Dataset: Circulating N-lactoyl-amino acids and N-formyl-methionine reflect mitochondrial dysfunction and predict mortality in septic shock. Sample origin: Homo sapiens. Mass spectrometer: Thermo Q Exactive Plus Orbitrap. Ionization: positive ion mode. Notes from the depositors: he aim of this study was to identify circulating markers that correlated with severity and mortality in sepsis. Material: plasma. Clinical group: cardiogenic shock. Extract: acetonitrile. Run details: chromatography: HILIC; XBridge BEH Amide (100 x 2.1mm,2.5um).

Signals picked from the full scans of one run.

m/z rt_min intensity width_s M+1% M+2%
303.170 4.10 8.4e5 8 21 -
609.327 4.10 6.1e5 7 35 -
453.151 4.10 3.4e5 7 30 -
287.160 4.10 3.0e5 6 - -
758.568 4.10 2.8e5 18 35 -
144.102 4.10 2.6e5 8 - -
180.102 4.10 2.2e5 9 - -
74.024 4.10 2.1e5 9 - -
148.076 4.10 1.9e5 8 - -
105.070 4.10 1.5e5 7 - -
623.307 4.10 1.0e5 15 64 -
625.322 4.10 9.6e4 12 - -
117.114 4.10 9.4e4 18 - -
639.301 4.10 8.8e4 18 - -
235.071 4.10 8.8e4 5 - -
345.213 4.10 7.0e4 9 - -
317.160 4.10 6.9e4 18 - -
307.165 4.10 6.5e4 8 - -
587.286 4.10 5.8e4 9 - -
615.292 4.10 5.1e4 7 - -
126.091 4.10 5.1e4 7 - -
761.586 4.10 4.8e4 18 - -
536.250 4.10 4.2e4 23 - -
77.038 4.12 4.8e5 7 - -
207.112 4.12 4.4e5 7 - -
93.070 4.12 2.9e5 6 - -
198.062 4.12 2.7e5 5 - -
119.073 4.12 1.7e5 5 - -
183.076 4.12 1.7e5 8 - -
275.124 4.12 1.6e5 7 - -
158.117 4.12 1.4e5 9 - -
782.568 4.12 1.4e5 9 50 -
641.317 4.12 1.4e5 12 - -
479.127 4.12 1.3e5 6 - -
673.307 4.12 1.3e5 5 - -
104.062 4.12 1.3e5 6 - -
95.068 4.12 1.1e5 7 - -
451.136 4.12 1.0e5 12 - -
677.382 4.12 8.7e4 5 - -
138.013 4.12 7.7e4 12 - -
408.179 4.12 7.0e4 14 - -
228.026 4.12 6.6e4 11 - -
784.581 4.12 6.6e4 16 - -
806.567 4.12 6.0e4 18 - -
78.046 4.12 5.9e4 7 - -
810.598 4.12 4.8e4 18 - -
91.054 4.14 9.5e5 5 10 -
163.086 4.14 3.9e5 8 - -
321.180 4.14 3.1e5 9 - -
162.112 4.14 2.1e5 8 - -
115.075 4.14 1.9e5 7 - -
191.085 4.14 1.6e5 6 - -
164.070 4.14 1.5e5 10 - -
359.111 4.14 1.4e5 8 - -
436.121 4.14 1.3e5 7 - -
786.598 4.14 1.3e5 8 39 -
150.055 4.14 1.2e5 7 - -
236.171 4.14 9.2e4 5 - -
379.234 4.14 8.9e4 8 - -
417.165 4.14 8.1e4 10 - -
244.062 4.14 6.4e4 5 - -
395.195 4.14 4.4e4 18 - -
247.048 4.16 8.0e5 8 14 -
303.095 4.16 7.2e5 6 - -
188.176 4.16 4.4e5 40 - -
120.044 4.16 4.1e5 8 - -
85.028 4.16 3.0e5 7 - -
261.094 4.16 2.5e5 8 - -
174.055 4.16 2.4e5 9 - -
319.069 4.16 1.9e5 5 - -
615.315 4.16 1.9e5 9 47 -
234.167 4.16 1.8e5 7 - -
646.415 4.16 1.7e5 7 - -
291.031 4.16 1.7e5 10 - -
130.050 4.16 1.4e5 12 - -
794.467 4.16 1.1e5 5 - -
166.119 4.16 9.5e4 8 - -
488.238 4.16 9.1e4 5 - -
297.105 4.16 9.1e4 5 - -
269.029 4.16 7.1e4 7 - -
220.064 4.16 6.7e4 5 - -
138.091 4.16 5.9e4 13 - -
87.055 4.16 5.7e4 73 - -
101.035 4.16 5.7e4 12 - -
89.071 4.16 5.3e4 69 - -
327.008 4.16 4.5e4 6 - -
477.213 4.18 4.9e5 13 27 -
296.149 4.18 3.1e5 6 24 -
154.061 4.18 2.2e5 6 - -
613.299 4.18 1.9e5 9 45 -
323.160 4.18 1.4e5 9 - -
256.118 4.18 1.3e5 5 - -
268.008 4.18 1.1e5 5 - -
397.111 4.18 1.1e5 6 - -
226.024 4.18 9.7e4 6 - -
760.583 4.18 9.1e4 18 - -
226.082 4.18 9.0e4 7 - -
233.151 4.18 8.3e4 5 - -
309.142 4.18 7.3e4 12 - -
135.003 4.18 6.4e4 12 - -
380.256 4.18 6.0e4 25 - -
122.060 4.18 4.9e4 27 - -
418.143 4.18 3.5e4 9 - -
693.362 4.20 8.5e5 7 33 -
720.299 4.20 2.4e5 8 40 -
304.161 4.20 2.0e5 7 - -
304.211 4.20 1.9e5 11 - -
268.090 4.20 1.8e5 6 - -
326.146 4.20 1.6e5 8 - -
482.293 4.20 1.5e5 8 - -
223.020 4.20 1.3e5 7 - -
254.136 4.20 1.3e5 5 - -
657.312 4.20 1.2e5 15 55 -
256.096 4.20 1.1e5 6 - -
335.160 4.20 8.4e4 10 - -
742.280 4.20 8.1e4 7 - -
300.180 4.20 7.5e4 5 - -
676.334 4.20 6.8e4 8 - -
161.071 4.20 5.5e4 5 - -
115.095 4.20 4.5e4 25 - -
126.066 4.20 3.9e4 24 - -
698.317 4.22 3.6e5 7 36 -
133.060 4.22 7.7e4 5 - -
74.071 4.22 7.0e4 8 - -
361.139 4.22 5.6e4 7 - -
125.090 4.22 4.0e4 10 - -
130.109 4.24 2.3e5 7 - -
807.430 4.24 2.3e5 6 35 -
188.092 4.24 1.5e5 6 - -
161.092 4.24 1.0e5 5 - -
170.081 4.24 7.3e4 6 - -
172.119 4.24 6.4e4 11 - -
197.053 4.24 6.4e4 6 - -
620.399 4.24 3.9e4 6 - -
73.028 4.24 3.7e4 7 - -
176.066 4.26 8.9e5 7 10 -
86.099 4.26 3.0e5 7 - -
655.296 4.26 3.0e5 11 36 -
86.100 4.26 1.9e5 5 - -
86.123 4.26 1.1e5 6 - -
86.070 4.26 9.6e4 5 - -
86.105 4.26 8.4e4 4 - -
234.024 4.26 7.4e4 6 - -
153.090 4.26 6.7e4 9 - -
190.107 4.26 6.0e4 10 - -
75.031 4.26 5.0e4 7 - -
235.092 4.26 4.6e4 5 - -
677.277 4.26 4.0e4 8 - -
176.029 4.28 5.3e5 5 - -
154.084 4.28 4.8e5 6 - -
273.048 4.28 2.8e5 6 - -
146.118 4.28 2.7e5 10 - -
366.187 4.28 1.1e5 5 - -
184.064 4.28 9.8e4 5 - -
675.322 4.28 7.2e4 7 - -
531.149 4.28 6.2e4 5 - -
206.046 4.28 5.7e4 7 - -
674.373 4.28 5.1e4 5 - -
427.207 4.28 5.0e4 6 - -
81.053 4.28 5.0e4 25 - -
689.301 4.28 4.2e4 8 - -
120.056 4.28 3.8e4 18 - -
146.980 4.28 3.8e4 23 - -
93.065 4.28 3.6e4 24 - -
257.074 4.30 8.9e5 7 8 -
217.068 4.30 1.5e5 11 - -
90.055 4.30 1.3e5 7 - -
191.081 4.30 1.1e5 11 - -
371.032 4.30 9.5e4 7 - -
286.114 4.30 9.1e4 11 - -
196.060 4.30 6.2e4 5 - -
224.064 4.30 4.5e4 5 - -
346.999 4.30 3.9e4 5 - -
560.305 4.30 3.6e4 5 - -
88.039 4.30 3.6e4 16 - -
187.058 4.32 5.0e5 7 7 -
283.032 4.32 4.4e5 7 8 -
137.068 4.32 3.8e5 10 - -
190.155 4.32 2.5e5 6 - -
533.110 4.32 1.4e5 6 - -
255.134 4.32 1.3e5 6 - -
192.102 4.32 1.2e5 7 - -
277.104 4.32 1.1e5 6 - -
230.139 4.32 1.1e5 8 - -
200.092 4.32 1.0e5 11 - -
618.384 4.32 9.1e4 7 41 -
640.368 4.32 7.9e4 6 43 -
265.043 4.32 6.1e4 6 - -
565.261 4.32 4.4e4 9 - -
327.155 4.32 3.9e4 5 - -
122.081 4.34 6.4e5 9 - -
263.139 4.34 6.1e5 6 15 -
289.040 4.34 5.1e5 7 - -
245.077 4.34 4.0e5 6 - -
473.064 4.34 2.6e5 6 15 -
223.108 4.34 2.0e5 6 - -
586.358 4.34 1.5e5 13 36 -
495.045 4.34 1.3e5 6 - -
209.056 4.34 1.3e5 6 - -
174.112 4.34 1.2e5 7 - -
253.128 4.34 1.1e5 5 - -
160.043 4.34 8.6e4 5 - -
638.355 4.34 7.9e4 10 - -
305.014 4.34 7.7e4 5 - -
270.154 4.34 7.6e4 5 - -
199.001 4.34 6.2e4 25 - -
555.092 4.34 5.2e4 5 - -
136.048 4.34 4.6e4 10 - -
404.958 4.34 4.6e4 7 - -
413.079 4.34 4.4e4 6 - -
179.045 4.34 4.3e4 5 - -
268.055 4.34 3.7e4 5 - -
314.123 4.36 4.7e5 6 - -
244.064 4.36 2.5e5 5 - -
215.064 4.36 2.3e5 6 - -
104.992 4.36 2.1e5 32 - -
96.081 4.36 1.5e5 7 - -
336.105 4.36 1.4e5 6 - -
546.254 4.36 1.0e5 7 - -
138.091 4.36 8.8e4 6 - -
168.077 4.36 8.5e4 10 - -
137.083 4.36 8.4e4 5 - -
615.373 4.36 8.3e4 6 - -
551.209 4.36 7.8e4 6 - -
313.115 4.36 7.0e4 5 - -
203.116 4.36 6.7e4 9 - -
174.076 4.36 6.5e4 6 - -
445.218 4.36 5.6e4 5 - -
224.100 4.36 5.2e4 6 - -
231.038 4.36 5.1e4 5 - -
139.086 4.36 4.6e4 24 - -
71.060 4.36 4.4e4 18 - -
288.180 4.36 4.4e4 16 - -
193.082 4.36 3.9e4 5 - -
357.278 4.36 3.9e4 11 - -
159.113 4.38 5.4e5 7 - -
209.102 4.38 1.8e5 6 - -
413.017 4.38 1.6e5 7 - -
231.084 4.38 1.3e5 5 - -
403.320 4.38 9.1e4 6 - -
358.087 4.38 7.1e4 5 - -
385.310 4.38 6.6e4 6 - -
268.090 4.40 6.7e5 6 8 -
100.076 4.40 6.1e5 6 - -
80.049 4.40 5.3e5 58 - -
88.076 4.40 5.1e5 59 - -
152.070 4.40 3.2e5 5 14 -
304.161 4.40 2.6e5 7 - -
240.084 4.40 2.1e5 10 - -
380.095 4.40 1.7e5 6 - -
284.064 4.40 1.6e5 7 - -
277.089 4.40 1.6e5 6 - -
344.158 4.40 1.6e5 6 - -
228.994 4.40 1.5e5 10 - -
632.400 4.40 1.4e5 7 33 -
637.355 4.40 1.3e5 7 - -
162.112 4.40 1.3e5 16 - -
247.105 4.40 9.3e4 5 - -
305.086 4.40 9.2e4 5 - -
434.999 4.40 7.0e4 7 - -
659.336 4.40 6.8e4 6 - -
616.370 4.40 6.2e4 11 - -
135.044 4.40 5.5e4 5 - -
485.276 4.40 5.0e4 7 - -
543.280 4.40 4.9e4 7 - -
218.102 4.40 4.5e4 10 - -
597.363 4.40 4.3e4 5 - -
129.055 4.40 3.9e4 5 - -
221.092 4.42 9.1e5 6 - -
182.081 4.42 6.4e5 9 9 -
165.013 4.42 5.2e5 9 - -
132.108 4.42 4.8e5 5 - -
164.070 4.42 3.3e5 9 - -
348.238 4.42 3.2e5 7 22 -
243.074 4.42 3.1e5 6 - -
220.108 4.42 2.1e5 35 - -
322.176 4.42 2.0e5 6 - -
132.110 4.42 1.9e5 6 - -
134.117 4.42 1.6e5 17 - -
489.207 4.42 1.5e5 5 - -
140.037 4.42 1.4e5 5 - -
321.180 4.42 1.4e5 6 - -
769.364 4.42 1.2e5 7 40 -
282.133 4.42 1.1e5 6 - -
243.134 4.42 1.0e5 6 - -
746.467 4.42 9.2e4 5 - -
194.065 4.42 8.9e4 5 - -
583.254 4.42 8.7e4 7 - -
172.083 4.42 8.6e4 5 - -
380.229 4.42 8.5e4 5 - -
237.087 4.42 8.4e4 9 - -
641.317 4.42 6.5e4 10 - -
483.260 4.42 6.1e4 11 - -
279.134 4.42 5.7e4 6 - -
141.066 4.42 5.7e4 23 - -
382.070 4.42 5.0e4 5 - -
222.972 4.42 4.7e4 6 - -
162.020 4.42 4.7e4 9 - -
344.911 4.42 4.3e4 7 - -
135.080 4.42 4.1e4 24 - -
222.121 4.42 3.9e4 6 - -
176.066 4.44 7.5e5 6 - -
199.063 4.44 5.6e5 6 - -
319.165 4.44 4.8e5 6 20 -
221.045 4.44 4.6e5 9 - -
171.113 4.44 3.1e5 7 - -
158.081 4.44 2.8e5 6 - -
188.128 4.44 1.6e5 12 - -
450.259 4.44 1.1e5 5 - -
275.123 4.44 1.1e5 7 - -
197.078 4.44 1.0e5 6 - -
675.323 4.44 9.8e4 11 48 -
234.024 4.44 8.3e4 6 - -
604.312 4.44 8.1e4 9 - -
274.165 4.44 7.6e4 7 - -
115.075 4.44 7.4e4 6 - -
341.147 4.44 5.2e4 5 - -
127.050 4.44 5.1e4 18 - -
265.056 4.44 4.4e4 6 - -
700.426 4.44 3.8e4 10 - -
156.065 4.46 1.3e5 6 - -
215.103 4.46 1.3e5 7 - -
673.307 4.46 9.5e4 13 49 -
132.119 4.46 9.1e4 7 - -
98.060 4.46 8.6e4 21 - -
297.106 4.46 6.0e4 7 - -
231.134 4.46 5.4e4 5 - -
237.019 4.46 5.2e4 6 - -
608.343 4.46 5.1e4 11 - -
408.069 4.46 4.9e4 6 - -
131.082 4.46 3.9e4 13 - -
172.097 4.48 6.4e5 7 7 -
86.060 4.48 5.3e5 4 - -
148.097 4.48 4.4e5 7 - -
206.040 4.48 4.4e5 6 - -
80.948 4.48 3.2e5 28 - -
353.191 4.48 1.4e5 9 - -
198.974 4.48 1.0e5 5 - -
82.945 4.48 1.0e5 28 - -
324.080 4.48 7.9e4 6 - -
585.270 4.48 7.9e4 9 - -
194.079 4.48 7.6e4 10 - -
155.010 4.48 7.1e4 5 - -
137.071 4.48 6.8e4 22 - -
73.076 4.48 5.7e4 12 - -
203.081 4.48 5.1e4 11 - -
122.081 4.50 7.2e5 7 - -
88.076 4.50 6.2e5 11 - -
162.076 4.50 3.0e5 6 - -
186.112 4.50 2.5e5 7 - -
138.055 4.50 2.3e5 11 - -
415.114 4.50 1.1e5 5 - -
120.066 4.50 9.4e4 5 - -
263.998 4.50 6.2e4 5 - -
151.084 4.50 5.5e4 6 - -
592.368 4.50 5.1e4 6 - -
277.116 4.50 4.4e4 5 - -
157.072 4.50 3.8e4 5 - -
175.058 4.52 1.0e6 6 - -
204.087 4.52 8.4e5 10 - -
128.071 4.52 4.6e5 18 - -
492.143 4.52 4.5e5 9 25 -
129.102 4.52 4.4e5 7 - -
230.139 4.52 3.8e5 6 - -
184.058 4.52 3.7e5 5 - -
186.076 4.52 3.0e5 10 - -
538.149 4.52 2.6e5 7 27 -
160.097 4.52 2.3e5 7 - -
277.176 4.52 1.3e5 5 - -
126.055 4.52 1.3e5 11 - -
96.044 4.52 1.0e5 17 - -
321.078 4.52 7.6e4 6 - -
465.169 4.52 7.6e4 5 - -
346.173 4.52 7.4e4 7 - -
165.076 4.52 7.1e4 4 - -
235.071 4.52 5.4e4 5 - -
302.038 4.52 5.1e4 5 - -
279.159 4.52 5.0e4 19 - -
281.111 4.52 4.5e4 6 - -
76.039 4.52 3.7e4 27 - -
87.045 4.52 3.7e4 9 - -
260.053 4.54 9.5e5 7 10 8
132.066 4.54 6.8e5 6 - -
85.028 4.54 4.1e5 4 - -
204.044 4.54 4.1e5 6 - -
217.118 4.54 3.9e5 6 - -
162.014 4.54 3.9e5 6 - -
154.047 4.54 3.0e5 6 - -
187.058 4.54 2.6e5 6 - -
215.064 4.54 2.2e5 7 - -
359.124 4.54 1.6e5 7 - -
606.328 4.54 1.6e5 10 - -
234.087 4.54 1.4e5 7 - -
120.102 4.54 1.4e5 6 - -
147.022 4.54 1.1e5 5 - -
279.031 4.54 9.8e4 6 - -
99.066 4.54 9.4e4 43 - -
90.055 4.54 9.2e4 7 - -
72.044 4.54 8.2e4 10 - -
327.983 4.54 7.9e4 6 - -
